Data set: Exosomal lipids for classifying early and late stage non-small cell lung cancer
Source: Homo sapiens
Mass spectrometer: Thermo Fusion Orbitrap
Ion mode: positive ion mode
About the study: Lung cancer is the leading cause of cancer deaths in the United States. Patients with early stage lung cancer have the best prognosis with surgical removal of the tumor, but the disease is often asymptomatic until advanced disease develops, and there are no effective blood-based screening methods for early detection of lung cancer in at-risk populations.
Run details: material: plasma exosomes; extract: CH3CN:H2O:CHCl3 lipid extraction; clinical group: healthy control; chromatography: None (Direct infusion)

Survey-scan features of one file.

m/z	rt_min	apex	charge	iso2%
696.438	6.93	4.5e4	-	-
429.089	6.93	4.2e4	-	-
515.891	7.11	8.2e4	-	-
502.340	7.11	3.8e4	-	-
651.866	7.20	6.7e4	-	-
719.854	7.20	6.0e4	-	-
505.174	7.20	4.5e4	-	-
253.180	7.20	4.5e4	-	-
628.859	7.29	6.0e4	-	-
598.444	7.29	5.9e4	-	-
474.402	7.29	5.8e4	-	-
386.326	7.29	5.1e4	-	-
696.846	7.29	3.9e4	-	-
530.469	7.38	7.8e4	-	-
223.133	7.38	6.0e4	-	-
805.155	7.38	5.6e4	-	-
277.216	7.38	4.5e4	-	-
557.870	7.47	7.0e4	-	-
468.441	7.47	4.9e4	-	-
568.387	7.47	3.8e4	-	-
876.801	7.56	1.8e5	-	-
579.381	7.56	7.5e4	-	-
601.645	7.56	6.8e4	-	-
766.505	7.56	6.7e4	-	-
386.238	7.56	6.6e4	-	-
547.035	7.56	5.7e4	-	-
384.223	7.56	5.2e4	-	-
590.401	7.56	4.8e4	-	-
609.389	7.56	4.8e4	-	-
570.458	7.56	4.6e4	-	-
299.306	7.56	4.1e4	-	-
561.331	7.56	3.9e4	-	-
251.164	7.56	3.7e4	-	-
881.757	7.65	4.4e4	-	-
238.144	7.65	4.1e4	-	-
761.588	7.74	2.9e5	-	-
634.427	7.74	5.8e4	-	-
555.354	7.74	5.1e4	-	-
445.288	7.74	4.8e4	-	-
723.140	7.74	4.8e4	-	-
414.321	7.74	4.5e4	-	-
214.180	7.74	4.0e4	-	-
534.312	7.74	3.7e4	-	-
773.829	7.74	3.5e4	-	-
491.329	7.83	8.1e4	-	-
535.857	7.83	6.4e4	-	-
489.314	7.83	6.0e4	-	-
359.204	7.83	5.3e4	-	-
502.674	7.83	5.3e4	-	-
692.625	7.91	4.0e4	-	-
876.801	8.00	2.1e5	-	-
1213.526	8.00	7.3e4	-	-
836.616	8.00	4.4e4	-	-
635.421	8.00	4.3e4	-	-
902.817	8.09	1.1e5	-	-
705.842	8.09	6.8e4	-	-
1196.824	8.09	4.9e4	-	-
906.826	8.18	1.6e5	-	-
1213.639	8.18	9.6e4	-	-
524.850	8.18	7.6e4	-	-
722.473	8.18	7.1e4	-	-
739.835	8.18	6.3e4	-	-
569.867	8.18	6.1e4	-	-
771.854	8.18	5.7e4	-	-
429.089	8.18	5.6e4	-	-
896.770	8.18	5.3e4	-	-
834.754	8.18	5.1e4	-	-
767.007	8.18	4.6e4	-	-
216.923	8.18	4.5e4	-	-
501.879	8.18	4.2e4	-	-
905.757	8.18	4.2e4	-	-
204.084	8.18	3.3e4	-	-
828.809	8.18	3.3e4	-	-
590.392	8.27	1.7e5	-	-
532.895	8.27	5.4e4	-	-
904.833	8.27	4.8e4	-	-
737.167	8.36	6.3e4	-	-
1042.801	8.36	5.7e4	-	-
558.857	8.36	4.9e4	-	-
624.847	8.45	1.3e5	-	-
637.854	8.45	5.7e4	-	-
629.862	8.45	4.8e4	-	-
500.905	8.45	4.0e4	-	-
767.535	8.54	5.5e4	-	-
352.898	8.54	5.5e4	-	-
744.852	8.54	5.2e4	-	-
669.629	8.54	5.1e4	-	-
424.897	8.54	5.1e4	-	-
626.844	8.54	4.5e4	-	-
513.843	8.63	5.6e4	-	-
533.205	8.63	3.9e4	-	-
839.842	8.72	4.2e4	-	-
517.349	8.72	4.1e4	-	-
687.442	8.72	3.9e4	-	-
557.870	8.81	5.0e4	-	-
423.275	8.81	4.8e4	-	-
609.389	8.81	3.7e4	-	-
546.374	8.90	4.2e4	-	-
684.203	8.99	5.6e4	-	-
445.288	8.99	5.3e4	-	-
259.190	8.99	3.5e4	-	-
441.413	9.08	3.5e4	-	-
902.817	9.17	1.3e5	-	-
1213.121	9.17	6.7e4	-	-
760.822	9.17	6.5e4	-	-
237.116	9.17	4.6e4	-	-
299.314	9.17	4.3e4	-	-
849.774	9.17	3.8e4	-	-
188.128	9.17	3.8e4	-	-
809.589	9.26	7.7e4	-	-
811.033	9.26	6.2e4	-	-
986.926	9.26	5.3e4	-	-
447.117	9.26	4.6e4	-	-
854.583	9.35	5.6e4	-	-
437.374	9.35	5.3e4	-	-
229.272	9.35	4.8e4	-	-
846.755	9.35	4.5e4	-	-
590.392	9.44	1.6e5	-	-
590.889	9.44	5.1e4	-	-
259.282	9.44	5.0e4	-	-
725.557	9.44	4.9e4	-	-
696.438	9.44	4.7e4	-	-
225.149	9.44	4.5e4	-	-
386.326	9.44	4.2e4	-	-
833.046	9.53	5.9e4	-	-
671.848	9.53	5.0e4	-	-
228.232	9.53	4.4e4	-	-
312.326	9.53	4.1e4	-	-
739.651	9.53	3.8e4	-	-
902.817	9.62	1.2e5	-	-
766.505	9.62	5.6e4	-	-
678.955	9.62	5.6e4	-	-
298.274	9.62	4.5e4	-	-
393.300	9.71	4.4e4	-	-
855.059	9.71	3.6e4	-	-
771.854	9.80	3.9e4	-	-
872.832	9.89	6.1e4	-	-
505.174	9.89	5.2e4	-	-
828.810	9.89	3.8e4	-	-
